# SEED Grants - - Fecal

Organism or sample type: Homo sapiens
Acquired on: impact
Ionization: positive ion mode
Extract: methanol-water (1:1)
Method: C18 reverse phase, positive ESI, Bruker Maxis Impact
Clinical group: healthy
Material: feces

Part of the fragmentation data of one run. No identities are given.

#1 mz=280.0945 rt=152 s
|| m/z || intensité ||
|| 124.0878 || 100 ||
|| 204.0454 || 55 ||
|| 108.0451 || 54 ||
|| 156.0126 || 43 ||
|| 92.0501 || 36 ||
|| 213.1149 || 18 ||
|| 186.0348 || 13 ||
|| 125.0909 || 10 ||
|| 122.0722 || 8 ||
|| 265.1562 || 6 ||
|| 110.0608 || 6 ||
|| 185.0822 || 5 ||
|| 205.0468 || 5 ||
|| 123.0792 || 5 ||

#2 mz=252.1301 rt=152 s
|| m/z || intensité ||
|| 234.9525 || 100 ||
|| 252.1279 || 48 ||
|| 216.9415 || 23 ||
|| 191.1575 || 16 ||
|| 237.1606 || 15 ||
|| 215.0237 || 13 ||
|| 116.1075 || 12 ||
|| 219.1505 || 12 ||
|| 123.1175 || 11 ||
|| 198.9345 || 10 ||
|| 102.0948 || 10 ||
|| 146.0612 || 10 ||
|| 237.0482 || 9 ||
|| 187.0292 || 9 ||

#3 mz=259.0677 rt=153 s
|| m/z || intensité ||
|| 137.0611 || 100 ||
|| 234.9529 || 85 ||
|| 252.9623 || 37 ||
|| 133.0657 || 24 ||
|| 105.0720 || 20 ||
|| 163.0762 || 16 ||
|| 216.9436 || 16 ||
|| 198.9975 || 16 ||
|| 198.9330 || 10 ||
|| 235.9458 || 10 ||
|| 248.9410 || 10 ||
|| 236.9501 || 10 ||
|| 98.9764 || 9 ||
|| 110.9765 || 9 ||

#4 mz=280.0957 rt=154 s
|| m/z || intensité ||
|| 124.0877 || 100 ||
|| 204.0451 || 61 ||
|| 108.0451 || 56 ||
|| 156.0126 || 50 ||
|| 92.0499 || 33 ||
|| 213.1152 || 19 ||
|| 186.0348 || 16 ||
|| 122.0721 || 8 ||
|| 125.0901 || 8 ||
|| 205.0468 || 5 ||
|| 157.0152 || 5 ||
|| 109.0484 || 4 ||
|| 93.0551 || 4 ||
|| 95.0609 || 4 ||

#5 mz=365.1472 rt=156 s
|| m/z || intensité ||
|| 363.1648 || 100 ||
|| 305.1600 || 31 ||
|| 347.1687 || 6 ||
|| 353.0625 || 5 ||
|| 335.0487 || 4 ||
|| 266.0352 || 4 ||
|| 306.1580 || 3 ||
|| 261.0653 || 3 ||
|| 279.0949 || 2 ||
|| 277.1041 || 2 ||
|| 243.0540 || 2 ||

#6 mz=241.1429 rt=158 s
|| m/z || intensité ||
|| 126.0555 || 100 ||
|| 241.1434 || 82 ||
|| 217.0757 || 32 ||
|| 199.0688 || 32 ||
|| 111.0335 || 18 ||
|| 207.0538 || 18 ||
|| 197.0530 || 16 ||
|| 225.0420 || 15 ||
|| 189.0455 || 12 ||
|| 171.0339 || 10 ||
|| 181.0547 || 10 ||
|| 239.1748 || 10 ||
|| 215.0599 || 9 ||
|| 199.0005 || 9 ||

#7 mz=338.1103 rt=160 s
|| m/z || intensité ||
|| 338.1101 || 100 ||
|| 258.9615 || 84 ||
|| 294.9187 || 78 ||
|| 261.0650 || 50 ||
|| 312.9293 || 49 ||
|| 321.1810 || 37 ||
|| 336.1646 || 34 ||
|| 319.1732 || 29 ||
|| 257.0690 || 27 ||
|| 276.9728 || 27 ||
|| 193.1299 || 26 ||
|| 136.0804 || 26 ||
|| 235.1059 || 26 ||
|| 108.0448 || 25 ||

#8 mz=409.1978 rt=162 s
|| m/z || intensité ||
|| 409.1997 || 100 ||
|| 391.1960 || 81 ||
|| 407.1905 || 37 ||
|| 392.1998 || 14 ||
|| 347.1653 || 5 ||
|| 345.1884 || 5 ||
|| 343.1443 || 4 ||
|| 393.2003 || 2 ||
|| 203.0527 || 2 ||
|| 325.1351 || 2 ||
|| 229.1184 || 2 ||
|| 261.0628 || 2 ||

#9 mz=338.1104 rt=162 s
|| m/z || intensité ||
|| 338.1122 || 100 ||
|| 294.9217 || 57 ||
|| 258.9646 || 37 ||
|| 181.0512 || 34 ||
|| 336.1743 || 33 ||
|| 99.0445 || 32 ||
|| 323.1993 || 29 ||
|| 227.0547 || 24 ||
|| 109.0756 || 23 ||
|| 312.9318 || 23 ||
|| 205.1308 || 22 ||
|| 151.0430 || 22 ||
|| 151.0760 || 21 ||
|| 235.1119 || 21 ||

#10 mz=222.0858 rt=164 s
|| m/z || intensité ||
|| 207.1509 || 100 ||
|| 179.1559 || 31 ||
|| 96.0693 || 20 ||
|| 95.0608 || 12 ||
|| 204.1403 || 10 ||
|| 109.0763 || 8 ||
|| 110.0840 || 4 ||
|| 176.9823 || 4 ||
|| 107.0731 || 4 ||
|| 98.9770 || 3 ||
|| 105.0360 || 3 ||
|| 120.0816 || 3 ||
|| 177.0464 || 3 ||
|| 148.0741 || 3 ||

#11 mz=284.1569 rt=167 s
|| m/z || intensité ||
|| 265.1430 || 100 ||
|| 284.1561 || 34 ||
|| 172.0622 || 31 ||
|| 144.0662 || 21 ||
|| 167.0719 || 18 ||
|| 266.1467 || 15 ||
|| 233.0728 || 11 ||
|| 282.1397 || 6 ||
|| 126.0557 || 6 ||
|| 107.0488 || 5 ||
|| 153.0573 || 5 ||
|| 137.0634 || 5 ||
|| 215.0614 || 5 ||
|| 267.1701 || 4 ||

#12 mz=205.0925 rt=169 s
|| m/z || intensité ||
|| 163.0294 || 100 ||
|| 181.0415 || 87 ||
|| 100.9916 || 67 ||
|| 161.0665 || 62 ||
|| 145.0179 || 50 ||
|| 137.0135 || 48 ||
|| 139.0540 || 48 ||
|| 126.0453 || 46 ||
|| 119.0022 || 39 ||
|| 183.0793 || 39 ||
|| 84.9591 || 38 ||
|| 174.9872 || 33 ||
|| 98.9853 || 22 ||
|| 189.0461 || 21 ||

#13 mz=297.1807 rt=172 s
|| m/z || intensité ||
|| 297.1773 || 100 ||
|| 279.1725 || 73 ||
|| 181.0516 || 24 ||
|| 191.1572 || 17 ||
|| 280.1763 || 16 ||
|| 258.9651 || 15 ||
|| 179.1189 || 14 ||
|| 193.1357 || 10 ||
|| 237.1608 || 9 ||
|| 251.1778 || 9 ||
|| 295.1607 || 9 ||
|| 261.1622 || 8 ||
|| 211.1454 || 7 ||
|| 281.1897 || 7 ||

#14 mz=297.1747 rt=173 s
|| m/z || intensité ||
|| 297.1733 || 100 ||
|| 279.1727 || 49 ||
|| 181.0508 || 24 ||
|| 261.1612 || 14 ||
|| 258.9649 || 11 ||
|| 295.1564 || 9 ||
|| 179.1202 || 8 ||
|| 251.1760 || 7 ||
|| 237.0302 || 7 ||
|| 197.0150 || 6 ||
|| 233.1654 || 6 ||
|| 295.2040 || 6 ||
|| 128.9862 || 5 ||
|| 151.1239 || 5 ||

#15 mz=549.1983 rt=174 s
|| m/z || intensité ||
|| 549.1990 || 100 ||
|| 387.1436 || 25 ||
|| 337.1080 || 24 ||
|| 189.0551 || 12 ||
|| 352.1151 || 8 ||
|| 388.1494 || 8 ||
|| 338.1103 || 7 ||
|| 323.1545 || 7 ||
|| 283.1536 || 5 ||
|| 190.0621 || 5 ||
|| 307.1198 || 5 ||
|| 185.0432 || 4 ||
|| 265.1100 || 4 ||
|| 309.1313 || 3 ||

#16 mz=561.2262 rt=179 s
|| m/z || intensité ||
|| 387.1362 || 100 ||
|| 249.0672 || 83 ||
|| 231.0565 || 51 ||
|| 388.1397 || 18 ||
|| 213.0462 || 14 ||
|| 250.0709 || 7 ||
|| 232.0603 || 5 ||
|| 405.1455 || 4 ||
|| 389.1418 || 3 ||
|| 337.1079 || 2 ||

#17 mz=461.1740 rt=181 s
|| m/z || intensité ||
|| 305.0941 || 100 ||
|| 249.0688 || 77 ||
|| 231.0566 || 74 ||
|| 287.0860 || 61 ||
|| 283.0982 || 31 ||
|| 225.1120 || 25 ||
|| 213.0449 || 24 ||
|| 216.1242 || 23 ||
|| 233.0801 || 17 ||
|| 306.0935 || 16 ||
|| 300.0899 || 15 ||
|| 257.0720 || 15 ||
|| 250.0726 || 14 ||
|| 159.0669 || 14 ||

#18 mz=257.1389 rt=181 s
|| m/z || intensité ||
|| 217.0764 || 100 ||
|| 235.0885 || 65 ||
|| 199.0672 || 53 ||
|| 234.9534 || 47 ||
|| 257.1365 || 41 ||
|| 240.1975 || 32 ||
|| 181.0570 || 19 ||
|| 215.0616 || 18 ||
|| 231.0574 || 16 ||
|| 93.0588 || 15 ||
|| 233.0740 || 15 ||
|| 197.0119 || 14 ||
|| 119.0861 || 13 ||
|| 105.0714 || 12 ||

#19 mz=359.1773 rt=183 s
|| m/z || intensité ||
|| 235.0884 || 100 ||
|| 217.0773 || 89 ||
|| 199.0663 || 32 ||
|| 233.0723 || 8 ||
|| 181.0555 || 8 ||
|| 218.0801 || 8 ||
|| 236.0915 || 7 ||
|| 215.0622 || 5 ||
|| 253.0996 || 3 ||
|| 200.0688 || 2 ||

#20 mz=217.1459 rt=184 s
|| m/z || intensité ||
|| 199.0672 || 100 ||
|| 149.0137 || 47 ||
|| 131.0029 || 43 ||
|| 181.0566 || 39 ||
|| 167.0255 || 35 ||
|| 155.0681 || 32 ||
|| 187.0661 || 22 ||
|| 197.0153 || 21 ||
|| 198.9986 || 21 ||
|| 157.0191 || 21 ||
|| 112.9931 || 19 ||
|| 105.0370 || 18 ||
|| 193.0432 || 18 ||
|| 83.0504 || 17 ||

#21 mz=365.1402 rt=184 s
|| m/z || intensité ||
|| 365.1415 || 100 ||
|| 345.1873 || 70 ||
|| 223.0954 || 69 ||
|| 217.0768 || 63 ||
|| 205.0848 || 56 ||
|| 235.0880 || 52 ||
|| 221.0704 || 47 ||
|| 239.0806 || 45 ||
|| 181.0507 || 44 ||
|| 327.1781 || 34 ||
|| 203.0608 || 24 ||
|| 363.1958 || 22 ||
|| 187.0730 || 22 ||
|| 221.0958 || 20 ||

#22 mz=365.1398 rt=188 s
|| m/z || intensité ||
|| 365.1409 || 100 ||
|| 215.0261 || 31 ||
|| 238.0448 || 24 ||
|| 197.0144 || 23 ||
|| 363.1974 || 20 ||
|| 181.0515 || 19 ||
|| 256.0505 || 18 ||
|| 215.0656 || 16 ||
|| 233.0751 || 13 ||
|| 167.0721 || 13 ||
|| 179.0058 || 13 ||
|| 349.2099 || 11 ||
|| 261.1022 || 11 ||
|| 219.0213 || 10 ||

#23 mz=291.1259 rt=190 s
|| m/z || intensité ||
|| 291.1259 || 100 ||
|| 215.0266 || 97 ||
|| 197.0146 || 54 ||
|| 179.0056 || 34 ||
|| 261.1025 || 20 ||
|| 139.0534 || 20 ||
|| 207.0552 || 19 ||
|| 161.0677 || 18 ||
|| 269.1207 || 17 ||
|| 251.0812 || 15 ||
|| 163.0302 || 15 ||
|| 216.1619 || 15 ||
|| 189.0465 || 14 ||
|| 109.1015 || 14 ||

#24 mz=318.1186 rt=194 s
|| m/z || intensité ||
|| 225.0824 || 100 ||
|| 243.0932 || 95 ||
|| 149.0613 || 94 ||
|| 98.9769 || 85 ||
|| 247.0882 || 82 ||
|| 167.0739 || 80 ||
|| 285.1043 || 76 ||
|| 249.1170 || 75 ||
|| 267.0953 || 53 ||
|| 151.0412 || 47 ||
|| 159.0837 || 46 ||
|| 229.0777 || 43 ||
|| 177.0096 || 43 ||
|| 187.0785 || 40 ||

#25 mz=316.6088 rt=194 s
|| m/z || intensité ||
|| 149.0622 || 100 ||
|| 249.1153 || 37 ||
|| 167.0726 || 35 ||
|| 98.9769 || 33 ||
|| 247.0877 || 31 ||
|| 105.0353 || 29 ||
|| 243.0936 || 23 ||
|| 159.0834 || 21 ||
|| 225.0831 || 19 ||
|| 187.0784 || 18 ||
|| 181.0517 || 18 ||
|| 151.0411 || 17 ||
|| 229.0770 || 16 ||
|| 110.9765 || 15 ||

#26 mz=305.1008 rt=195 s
|| m/z || intensité ||
|| 181.0519 || 100 ||
|| 247.0885 || 39 ||
|| 98.9771 || 35 ||
|| 182.0553 || 33 ||
|| 289.1449 || 25 ||
|| 237.0318 || 24 ||
|| 249.1173 || 24 ||
|| 231.0978 || 20 ||
|| 229.0767 || 20 ||
|| 163.0895 || 16 ||
|| 167.0706 || 16 ||
|| 128.9876 || 14 ||
|| 159.0843 || 14 ||
|| 153.0569 || 12 ||

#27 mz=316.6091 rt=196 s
|| m/z || intensité ||
|| 149.0615 || 100 ||
|| 249.1163 || 38 ||
|| 98.9771 || 37 ||
|| 105.0353 || 37 ||
|| 167.0733 || 36 ||
|| 159.0834 || 30 ||
|| 181.0533 || 21 ||
|| 128.9869 || 16 ||
|| 187.0776 || 15 ||
|| 116.9872 || 13 ||
|| 189.0938 || 12 ||
|| 151.0425 || 12 ||
|| 219.1037 || 11 ||
|| 232.0287 || 11 ||

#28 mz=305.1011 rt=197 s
|| m/z || intensité ||
|| 181.0530 || 100 ||
|| 182.0557 || 29 ||
|| 289.1466 || 29 ||
|| 237.0303 || 22 ||
|| 167.0726 || 19 ||
|| 162.0948 || 18 ||
|| 164.0741 || 18 ||
|| 128.9877 || 16 ||
|| 98.9773 || 15 ||
|| 217.0787 || 14 ||
|| 151.0423 || 12 ||
|| 146.9993 || 12 ||
|| 138.0928 || 11 ||
|| 136.0803 || 11 ||

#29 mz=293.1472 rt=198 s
|| m/z || intensité ||
|| 293.1472 || 100 ||
|| 207.0571 || 65 ||
|| 251.0841 || 64 ||
|| 277.0981 || 49 ||
|| 233.0734 || 46 ||
|| 163.0303 || 44 ||
|| 161.0679 || 33 ||
|| 271.1349 || 31 ||
|| 181.0448 || 30 ||
|| 189.0452 || 28 ||
|| 174.0754 || 20 ||
|| 183.0813 || 18 ||
|| 196.0890 || 17 ||
|| 249.1207 || 16 ||

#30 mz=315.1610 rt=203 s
|| m/z || intensité ||
|| 315.1612 || 100 ||
|| 149.0627 || 84 ||
|| 251.0841 || 53 ||
|| 207.0564 || 52 ||
|| 293.1475 || 39 ||
|| 277.0999 || 39 ||
|| 233.0735 || 35 ||
|| 105.0355 || 31 ||
|| 163.0313 || 31 ||
|| 161.0679 || 25 ||
|| 181.0463 || 23 ||
|| 189.0464 || 22 ||
|| 218.1035 || 17 ||
|| 196.0898 || 17 ||
